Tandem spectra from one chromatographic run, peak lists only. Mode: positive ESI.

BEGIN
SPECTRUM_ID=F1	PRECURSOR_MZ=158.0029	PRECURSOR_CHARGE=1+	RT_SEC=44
Product m/z	relative abundance
125.0025	100
106.9919	18
97.0076	12
158.0028	9
148.0185	4
END

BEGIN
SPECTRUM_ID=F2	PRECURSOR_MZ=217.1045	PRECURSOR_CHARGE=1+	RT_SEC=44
Product m/z	relative abundance
202.0777	100
217.1047	76
203.0842	19
END

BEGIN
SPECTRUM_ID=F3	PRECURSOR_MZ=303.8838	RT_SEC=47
Product m/z	relative abundance
202.0777	100
226.8937	68
280.8677	49
208.8830	46
203.0854	22
298.8780	5
130.1682	5
END

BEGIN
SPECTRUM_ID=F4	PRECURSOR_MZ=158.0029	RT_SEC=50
Product m/z	relative abundance
125.0025	100
106.9919	18
97.0075	10
158.0029	8
END

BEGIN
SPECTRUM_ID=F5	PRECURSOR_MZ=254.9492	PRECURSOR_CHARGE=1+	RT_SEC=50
Product m/z	relative abundance
202.0777	100
203.0844	24
213.9231	14
231.8917	9
187.9017	8
123.9642	6
195.1380	6
111.0441	5
169.9331	5
121.9660	4
195.1018	4
END

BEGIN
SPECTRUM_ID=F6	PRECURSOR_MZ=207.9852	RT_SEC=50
Product m/z	relative abundance
202.0777	100
184.9693	67
203.0853	21
174.9857	6
207.9854	6
END

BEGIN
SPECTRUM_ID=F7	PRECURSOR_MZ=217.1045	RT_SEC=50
Product m/z	relative abundance
202.0777	100
217.1047	95
203.0842	27
173.0803	4
END

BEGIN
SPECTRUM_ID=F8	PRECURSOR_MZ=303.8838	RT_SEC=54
Product m/z	relative abundance
202.0777	100
226.8936	66
280.8676	45
208.8830	42
203.0845	21
190.8726	8
298.8793	4
END

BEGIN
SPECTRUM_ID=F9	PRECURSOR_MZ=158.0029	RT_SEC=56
Product m/z	relative abundance
125.0025	100
106.9920	17
97.0076	10
158.0029	8
END

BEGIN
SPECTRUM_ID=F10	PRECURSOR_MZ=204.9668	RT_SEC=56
Product m/z	relative abundance
202.0777	100
203.0844	23
END

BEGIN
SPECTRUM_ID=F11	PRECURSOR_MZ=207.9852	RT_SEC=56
Product m/z	relative abundance
202.0777	100
184.9693	88
203.0852	25
207.9857	10
174.9852	7
END

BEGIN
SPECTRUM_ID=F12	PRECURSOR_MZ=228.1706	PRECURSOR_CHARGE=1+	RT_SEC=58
Product m/z	relative abundance
228.1707	100
202.0777	60
203.0834	12
163.9404	11
181.9507	10
186.9565	7
114.9715	7
204.9663	4
115.0865	4
END

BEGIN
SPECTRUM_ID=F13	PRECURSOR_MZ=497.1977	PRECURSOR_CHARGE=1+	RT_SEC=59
Product m/z	relative abundance
202.0777	100
203.0846	26
204.0867	10
138.0552	9
168.0656	5
126.0550	4
END

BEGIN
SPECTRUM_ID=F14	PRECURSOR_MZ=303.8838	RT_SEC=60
Product m/z	relative abundance
202.0777	100
226.8938	49
280.8677	39
208.8832	36
203.0851	15
190.8734	6
254.8888	4
END

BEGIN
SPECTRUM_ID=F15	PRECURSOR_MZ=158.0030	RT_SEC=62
Product m/z	relative abundance
125.0025	100
106.9920	19
97.0076	11
158.0030	10
END

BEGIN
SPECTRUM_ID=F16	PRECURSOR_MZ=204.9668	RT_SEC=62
Product m/z	relative abundance
202.0777	100
203.0843	22
END

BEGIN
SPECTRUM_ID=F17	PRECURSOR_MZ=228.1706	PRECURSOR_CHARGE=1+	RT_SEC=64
Product m/z	relative abundance
202.0777	100
228.1706	80
181.9506	19
163.9403	19
203.0842	18
184.1097	17
114.9715	13
186.9563	12
204.9660	4
END

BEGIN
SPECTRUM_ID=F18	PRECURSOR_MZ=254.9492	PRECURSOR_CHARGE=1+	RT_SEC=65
Product m/z	relative abundance
202.0777	100
203.0843	21
213.9229	11
231.8918	10
231.9338	5
187.9022	5
195.1385	4
111.0440	4
END

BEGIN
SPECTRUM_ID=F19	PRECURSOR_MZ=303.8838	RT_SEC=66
Product m/z	relative abundance
202.0777	100
226.8936	65
208.8829	44
280.8679	43
203.0847	20
190.8727	6
END

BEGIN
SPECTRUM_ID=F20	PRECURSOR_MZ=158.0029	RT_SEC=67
Product m/z	relative abundance
125.0026	100
106.9920	29
97.0076	11
158.0029	10
END

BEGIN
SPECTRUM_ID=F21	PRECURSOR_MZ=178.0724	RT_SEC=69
Product m/z	relative abundance
178.0724	100
88.0215	5
151.0615	2
83.0856	2
55.0542	2
125.0963	2
93.8994	1
END

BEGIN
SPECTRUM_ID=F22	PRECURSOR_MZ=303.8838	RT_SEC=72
Product m/z	relative abundance
202.0777	100
226.8936	68
280.8680	47
208.8828	47
203.0849	23
58.0650	7
175.1078	4
END

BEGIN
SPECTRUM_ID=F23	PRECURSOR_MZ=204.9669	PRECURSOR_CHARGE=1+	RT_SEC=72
Product m/z	relative abundance
202.0777	100
203.0852	26
END

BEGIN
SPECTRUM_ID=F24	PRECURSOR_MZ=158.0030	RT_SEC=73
Product m/z	relative abundance
125.0026	100
106.9919	18
97.0076	11
158.0030	8
END

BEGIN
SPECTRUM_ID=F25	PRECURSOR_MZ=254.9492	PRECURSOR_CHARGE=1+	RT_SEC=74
Product m/z	relative abundance
202.0777	100
203.0855	25
213.9233	10
231.8912	9
187.9013	6
121.1014	5
169.9329	5
231.9339	4
135.0809	4
123.9644	4
195.1379	4
END

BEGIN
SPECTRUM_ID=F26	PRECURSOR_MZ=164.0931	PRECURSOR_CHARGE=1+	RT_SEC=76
Product m/z	relative abundance
164.0932	100
55.9344	11
119.9748	10
119.9504	10
79.0919	8
140.9727	8
112.0259	8
79.9065	7
127.9531	7
END

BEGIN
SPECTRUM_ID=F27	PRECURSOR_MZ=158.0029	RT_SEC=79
Product m/z	relative abundance
125.0025	100
106.9919	19
97.0076	12
158.0029	9
END

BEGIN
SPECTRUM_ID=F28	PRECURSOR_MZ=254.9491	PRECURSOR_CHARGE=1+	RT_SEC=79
Product m/z	relative abundance
202.0777	100
203.0845	24
213.9229	12
231.8922	9
231.9325	7
195.1383	6
END

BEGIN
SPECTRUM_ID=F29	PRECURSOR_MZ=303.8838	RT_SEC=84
Product m/z	relative abundance
202.0777	100
226.8937	69
280.8678	41
208.8831	38
203.0855	22
298.8780	5
END

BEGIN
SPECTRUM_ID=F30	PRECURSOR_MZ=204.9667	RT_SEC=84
Product m/z	relative abundance
202.0777	100
203.0857	23
121.1015	5
177.0906	4
END

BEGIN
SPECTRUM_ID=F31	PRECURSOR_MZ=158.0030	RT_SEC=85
Product m/z	relative abundance
125.0025	100
106.9919	21
97.0076	13
158.0029	7
END

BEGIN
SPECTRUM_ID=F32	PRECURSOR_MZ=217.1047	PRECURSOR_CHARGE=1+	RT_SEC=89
Product m/z	relative abundance
202.0777	100
217.1051	66
99.0441	28
203.0850	23
END

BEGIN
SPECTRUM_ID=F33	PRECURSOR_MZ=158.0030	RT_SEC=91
Product m/z	relative abundance
125.0025	100
106.9919	18
97.0075	10
158.0027	9
END

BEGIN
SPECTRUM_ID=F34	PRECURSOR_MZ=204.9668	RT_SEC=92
Product m/z	relative abundance
202.0777	100
203.0854	24
159.1171	8
END

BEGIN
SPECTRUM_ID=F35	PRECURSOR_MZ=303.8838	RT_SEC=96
Product m/z	relative abundance
202.0777	100
226.8937	47
280.8679	33
208.8832	31
203.0853	24
190.8723	4
END

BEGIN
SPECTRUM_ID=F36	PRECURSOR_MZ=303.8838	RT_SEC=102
Product m/z	relative abundance
202.0777	100
226.8936	53
280.8677	38
208.8831	31
203.0846	21
298.8787	5
END

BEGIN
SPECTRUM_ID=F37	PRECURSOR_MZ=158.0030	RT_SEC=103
Product m/z	relative abundance
125.0025	100
106.9919	31
158.0028	11
97.0075	11
END

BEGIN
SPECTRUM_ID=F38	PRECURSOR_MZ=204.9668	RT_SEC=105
Product m/z	relative abundance
202.0777	100
203.0837	22
159.1166	5
END

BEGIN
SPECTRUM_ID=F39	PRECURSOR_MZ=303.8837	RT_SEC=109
Product m/z	relative abundance
202.0777	100
226.8936	50
280.8676	41
208.8831	39
203.0849	23
END

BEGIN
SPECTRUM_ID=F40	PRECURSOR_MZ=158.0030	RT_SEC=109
Product m/z	relative abundance
125.0025	100
106.9919	32
158.0030	10
97.0076	9
148.0185	4
END

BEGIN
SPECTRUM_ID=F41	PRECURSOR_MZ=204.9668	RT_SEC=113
Product m/z	relative abundance
202.0777	100
203.0846	22
END

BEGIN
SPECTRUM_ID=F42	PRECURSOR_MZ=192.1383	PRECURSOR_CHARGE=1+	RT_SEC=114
Product m/z	relative abundance
192.1382	100
133.0647	29
END

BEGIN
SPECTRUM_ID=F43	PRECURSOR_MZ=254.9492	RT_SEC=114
Product m/z	relative abundance
202.0777	100
203.0853	23
213.9227	8
187.9022	7
231.8913	6
195.1379	5
231.9336	4
123.9642	4
END

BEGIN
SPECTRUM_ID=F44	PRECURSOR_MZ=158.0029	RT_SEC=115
Product m/z	relative abundance
125.0025	100
106.9919	30
97.0075	10
158.0029	10
END

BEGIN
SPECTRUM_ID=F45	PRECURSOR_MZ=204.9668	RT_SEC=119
Product m/z	relative abundance
202.0777	100
203.0845	25
145.1012	5
END

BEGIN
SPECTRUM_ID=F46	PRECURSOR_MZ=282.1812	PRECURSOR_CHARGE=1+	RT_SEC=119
Product m/z	relative abundance
282.1817	100
202.0777	79
203.0846	24
236.1278	3
END

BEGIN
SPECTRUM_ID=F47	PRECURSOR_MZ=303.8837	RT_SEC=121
Product m/z	relative abundance
202.0777	100
226.8936	38
208.8831	37
280.8678	29
203.0842	21
190.8726	5
END

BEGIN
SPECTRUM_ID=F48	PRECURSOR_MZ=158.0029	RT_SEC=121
Product m/z	relative abundance
125.0025	100
106.9919	31
158.0029	11
97.0076	9
148.0185	4
END

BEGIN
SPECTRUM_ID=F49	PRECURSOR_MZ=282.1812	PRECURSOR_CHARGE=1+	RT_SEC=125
Product m/z	relative abundance
202.0777	100
282.1830	34
203.0831	21
162.8004	4
END

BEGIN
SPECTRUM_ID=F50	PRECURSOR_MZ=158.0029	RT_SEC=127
Product m/z	relative abundance
125.0025	100
106.9919	28
97.0075	11
116.1070	9
158.0029	8
END

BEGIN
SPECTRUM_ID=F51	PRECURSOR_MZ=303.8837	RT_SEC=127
Product m/z	relative abundance
202.0777	100
226.8937	40
280.8680	36
208.8831	30
203.0846	23
190.8725	6
END

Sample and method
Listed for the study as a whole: Synechococcus, environmental samples
Instrument: Orbitrap Exploris 480
Preparation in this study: Seawater DOM extracted by PPL SPE, mixed with Synechococcus methanol extract, redissolved in 50% methanol. Hypersil Gold C18 column, water/acetonitrile with 0.1% formic acid gradient, Orbitrap Exploris 480, HESI positive mode, MS2 DDA.
Material: algal extract only
Method: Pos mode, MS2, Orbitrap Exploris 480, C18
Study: DOM Interlab Ring Trial LCMS - Lab 26
Tags: LCMS, DOM, Algal, Interlab
